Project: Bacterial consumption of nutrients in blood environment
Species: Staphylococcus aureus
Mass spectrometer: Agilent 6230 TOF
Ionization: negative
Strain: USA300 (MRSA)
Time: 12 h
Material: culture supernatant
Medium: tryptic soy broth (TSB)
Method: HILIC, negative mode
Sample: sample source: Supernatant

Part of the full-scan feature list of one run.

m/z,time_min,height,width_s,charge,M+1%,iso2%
861.145,3.72,5.3e3,13,-,-,-
417.192,3.72,5.1e3,5,-,-,-
311.075,3.74,1.6e4,5,-,-,-
513.230,3.74,9.0e3,22,-,-,-
821.125,3.74,7.6e3,22,-,-,-
323.104,3.74,7.5e3,10,-,-,-
462.213,3.74,6.2e3,8,-,-,-
336.147,3.75,1.7e4,6,-,-,-
763.169,3.75,9.4e3,24,-,-,-
427.186,3.75,5.9e3,7,-,-,-
599.246,3.75,5.8e3,19,-,-,-
733.389,3.75,5.2e3,11,-,-,-
621.228,3.77,4.2e4,23,1,30,-
424.183,3.77,2.4e4,38,-,-,-
451.191,3.77,1.1e4,12,-,-,-
397.162,3.77,8.8e3,16,-,-,-
409.181,3.77,8.2e3,9,-,-,-
475.234,3.77,8.1e3,6,-,-,-
623.195,3.77,6.4e3,12,-,-,-
503.212,3.77,5.7e3,4,-,-,-
329.140,3.79,1.9e4,7,-,-,-
279.081,3.79,1.6e4,12,-,-,-
297.100,3.79,1.2e4,10,-,-,-
473.242,3.79,8.3e3,16,-,-,-
300.046,3.79,6.9e3,8,-,-,-
883.131,3.79,5.8e3,16,-,-,-
759.126,3.79,5.7e3,22,-,-,-
703.167,3.79,5.5e3,18,-,-,-
533.214,3.80,2.2e4,19,-,-,-
432.176,3.80,1.1e4,34,-,-,-
535.219,3.80,9.7e3,23,-,-,-
337.143,3.80,8.2e3,6,-,-,-
245.109,3.80,8.0e3,18,-,-,-
299.078,3.80,6.8e3,8,-,-,-
853.423,3.80,5.4e3,13,-,-,-
581.211,3.82,3.8e4,24,1,32,48
415.217,3.82,3.4e4,21,1,27,-
817.445,3.82,2.3e4,17,1,46,20
349.167,3.82,1.6e4,39,-,-,-
273.135,3.82,1.3e4,5,-,-,-
235.041,3.82,9.3e3,12,-,-,-
639.171,3.82,8.2e3,25,-,-,-
418.162,3.82,6.8e3,33,-,-,-
626.273,3.82,6.6e3,29,-,-,-
458.181,3.82,6.4e3,30,-,-,-
491.235,3.82,5.3e3,7,-,-,-
660.236,3.82,5.3e3,19,-,-,-
342.166,3.84,4.3e4,39,-,-,-
643.210,3.84,2.5e4,23,1,35,-
591.240,3.84,1.4e4,27,-,-,-
652.296,3.84,1.4e4,20,-,-,-
375.186,3.84,1.1e4,47,-,-,-
312.190,3.84,1.1e4,49,-,-,-
271.127,3.84,9.6e3,44,-,-,-
303.148,3.84,9.1e3,16,-,-,-
460.171,3.84,7.6e3,29,-,-,-
405.126,3.84,7.1e3,11,-,-,-
401.154,3.84,7.0e3,8,-,-,-
472.240,3.84,6.8e3,7,-,-,-
1069.494,3.84,5.6e3,13,-,-,-
493.235,3.84,5.4e3,5,-,-,-
360.179,3.84,5.2e3,5,-,-,-
611.247,3.84,5.2e3,6,-,-,-
723.366,3.85,1.8e4,22,-,-,-
128.034,3.85,8.0e3,116,-,-,-
497.228,3.85,7.5e3,23,-,-,-
644.280,3.85,6.2e3,19,-,-,-
584.230,3.85,6.2e3,15,-,-,-
649.200,3.85,6.0e3,23,-,-,-
300.155,3.85,5.2e3,24,-,-,-
269.038,3.87,1.7e4,13,-,-,-
701.168,3.87,1.3e4,22,1,30,-
298.072,3.87,1.3e4,12,-,-,-
281.087,3.87,9.6e3,13,-,-,-
331.148,3.87,9.4e3,11,-,-,-
521.218,3.87,7.6e3,10,-,-,-
985.445,3.87,6.5e3,16,-,-,-
659.229,3.87,6.0e3,18,-,-,-
604.264,3.87,5.9e3,6,-,-,-
321.085,3.89,1.2e4,6,-,-,-
225.010,3.89,1.1e4,16,-,-,-
411.113,3.89,8.8e3,25,-,-,-
465.218,3.89,7.6e3,6,-,-,-
338.144,3.89,7.2e3,13,-,-,-
271.052,3.89,7.1e3,5,-,-,-
711.254,3.89,6.9e3,23,-,-,-
584.222,3.89,6.1e3,16,-,-,-
653.299,3.89,5.9e3,18,1,67,-
272.080,3.89,5.7e3,8,-,-,-
359.093,3.89,5.4e3,5,-,-,-
361.156,3.90,9.0e3,27,-,-,-
403.157,3.90,6.9e3,21,-,-,-
464.157,3.92,2.0e4,29,-,-,-
322.124,3.92,1.6e4,15,-,-,-
273.141,3.92,1.3e4,12,-,-,-
321.088,3.92,1.2e4,23,-,-,-
416.153,3.92,1.2e4,14,-,-,-
308.097,3.92,8.0e3,11,-,-,-
724.374,3.92,7.8e3,31,-,-,-
375.102,3.92,7.4e3,5,-,-,-
434.150,3.92,5.4e3,7,-,-,-
411.186,3.94,1.4e4,23,-,-,-
541.255,3.94,1.4e4,24,-,-,-
341.107,3.94,1.4e4,12,-,-,-
598.515,3.94,1.3e4,65,-,-,-
422.129,3.94,1.2e4,22,-,-,-
327.117,3.94,1.2e4,37,-,-,-
324.102,3.94,1.0e4,26,-,-,-
542.148,3.94,8.7e3,24,-,-,-
427.202,3.94,8.5e3,16,-,-,-
483.183,3.94,7.5e3,7,-,-,-
601.527,3.94,7.4e3,58,-,-,-
493.246,3.94,6.8e3,8,-,-,-
641.165,3.94,6.7e3,20,-,-,-
749.397,3.94,5.6e3,7,-,-,-
515.223,3.94,5.6e3,15,-,-,-
566.164,3.94,5.5e3,7,-,-,-
247.092,3.95,8.6e3,19,-,-,-
310.095,3.95,6.4e3,10,-,-,-
548.291,3.95,5.9e3,6,-,-,-
626.547,3.95,5.7e3,38,-,-,-
445.189,3.97,1.4e4,25,1,37,-
356.140,3.97,7.1e3,10,-,-,-
319.110,3.97,7.1e3,4,-,-,-
232.943,3.97,6.3e3,46,-,-,-
262.064,3.97,5.5e3,7,-,-,-
275.093,3.99,7.4e3,6,-,-,-
326.114,3.99,7.3e3,20,-,-,-
240.086,3.99,6.5e3,24,-,-,-
307.102,4.00,1.7e4,12,-,-,-
376.184,4.00,1.1e4,8,-,-,-
422.189,4.00,1.0e4,27,-,-,-
407.177,4.00,9.3e3,11,-,-,-
501.222,4.00,8.2e3,16,-,-,-
354.131,4.00,8.2e3,11,-,-,-
522.319,4.00,5.9e3,42,-,-,-
225.060,4.02,4.5e4,14,-,-,-
261.046,4.02,2.1e4,5,-,-,-
391.212,4.02,1.3e4,23,-,-,-
273.136,4.02,1.0e4,9,-,-,-
468.209,4.02,9.8e3,9,-,-,-
288.064,4.02,9.4e3,7,-,-,-
413.176,4.02,7.9e3,14,-,-,-
498.317,4.02,6.6e3,39,-,-,-
597.158,4.02,6.5e3,10,-,-,-
486.217,4.02,6.4e3,13,-,-,-
510.239,4.02,6.0e3,9,-,-,-
165.021,4.04,2.3e4,94,-,-,-
481.255,4.04,9.8e3,16,-,-,-
403.167,4.04,8.7e3,9,-,-,-
311.103,4.04,8.0e3,6,-,-,-
319.116,4.04,7.5e3,5,-,-,-
386.146,4.04,7.3e3,7,-,-,-
288.111,4.04,6.2e3,8,-,-,-
204.973,4.04,5.2e3,29,-,-,-
359.081,4.05,6.5e3,9,-,-,-
293.051,4.07,4.0e4,14,-,-,-
289.136,4.07,2.5e4,21,-,-,-
287.115,4.07,2.2e4,14,-,-,-
599.526,4.07,2.0e4,72,1,42,-
241.091,4.07,1.7e4,13,-,-,-
773.244,4.07,1.4e4,21,1,35,-
500.189,4.07,1.1e4,5,-,-,-
452.141,4.07,1.0e4,34,-,-,-
487.218,4.07,8.4e3,15,-,-,-
383.152,4.07,7.3e3,13,-,-,-
397.026,4.07,5.7e3,8,-,-,-
415.210,4.09,2.0e4,8,-,-,-
497.298,4.09,1.3e4,77,-,-,-
512.253,4.09,6.3e3,7,-,-,-
737.439,4.09,5.3e3,9,-,-,-
355.090,4.10,3.4e4,14,-,-,-
119.035,4.10,3.4e4,107,-,-,-
409.189,4.10,1.1e4,12,-,-,-
439.086,4.10,8.4e3,14,-,-,-
491.246,4.10,7.5e3,17,-,-,-
795.224,4.10,6.5e3,17,-,-,-
211.030,4.10,6.3e3,10,-,-,-
369.136,4.10,6.1e3,5,-,-,-
440.167,4.10,5.3e3,11,-,-,-
334.152,4.12,2.5e4,47,-,-,-
475.153,4.12,2.5e4,20,-,-,-
337.156,4.12,2.3e4,14,-,-,-
384.159,4.12,1.9e4,57,-,-,-
403.175,4.12,1.0e4,8,-,-,-
361.161,4.12,8.3e3,5,-,-,-
306.095,4.12,6.8e3,11,-,-,-
483.196,4.14,8.0e3,9,-,-,-
536.273,4.14,7.1e3,12,-,-,-
317.097,4.14,6.6e3,9,-,-,-
420.201,4.14,5.9e3,13,-,-,-
301.162,4.15,1.6e4,4,-,-,-
408.118,4.15,1.2e4,7,-,-,-
511.130,4.15,1.2e4,20,-,-,-
194.935,4.15,1.1e4,14,-,-,-
157.009,4.15,6.7e3,103,-,-,-
211.026,4.15,6.3e3,8,-,-,-
174.985,4.15,6.1e3,37,-,-,-
285.073,4.15,6.0e3,8,-,-,-
488.234,4.17,3.8e4,24,-,-,-
